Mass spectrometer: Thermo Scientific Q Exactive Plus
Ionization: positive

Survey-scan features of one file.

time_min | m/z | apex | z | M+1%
1.27 | 321.166 | 1.4e6 | - | -
1.27 | 158.092 | 1.4e6 | - | -
1.27 | 331.124 | 1.4e6 | - | -
1.27 | 213.087 | 1.4e6 | - | -
1.27 | 174.112 | 1.3e6 | - | -
1.27 | 303.118 | 1.3e6 | - | -
1.27 | 146.092 | 1.3e6 | - | -
1.27 | 250.128 | 1.2e6 | - | -
1.27 | 317.207 | 1.2e6 | - | -
1.27 | 226.119 | 1.2e6 | - | -
1.27 | 126.055 | 1.2e6 | - | -
1.27 | 316.150 | 1.1e6 | - | -
1.27 | 334.161 | 1.1e6 | - | -
1.27 | 112.039 | 1.1e6 | - | -
1.27 | 189.087 | 1.1e6 | - | -
1.27 | 248.113 | 1.1e6 | - | -
1.27 | 294.118 | 1.0e6 | - | -
1.27 | 97.028 | 1.0e6 | - | -
1.27 | 181.108 | 9.9e5 | - | -
1.27 | 172.097 | 9.7e5 | - | -
1.27 | 157.024 | 9.4e5 | - | -
1.27 | 312.111 | 9.4e5 | - | -
1.27 | 276.108 | 9.2e5 | - | -
1.27 | 219.098 | 9.1e5 | - | -
1.27 | 352.124 | 8.8e5 | - | -
1.27 | 119.083 | 8.7e5 | - | -
1.27 | 277.103 | 8.7e5 | - | -
1.27 | 348.140 | 8.7e5 | - | -
1.27 | 116.053 | 8.5e5 | - | -
1.27 | 244.093 | 8.5e5 | - | -
1.27 | 218.102 | 8.5e5 | - | -
1.27 | 169.036 | 8.3e5 | - | -
1.27 | 243.134 | 8.3e5 | - | -
1.27 | 361.171 | 8.2e5 | - | -
1.27 | 287.135 | 8.1e5 | - | -
1.27 | 246.109 | 8.1e5 | - | -
1.27 | 170.081 | 8.1e5 | - | -
1.27 | 240.086 | 8.1e5 | - | -
1.27 | 277.139 | 8.1e5 | - | -
1.27 | 259.129 | 7.9e5 | - | -
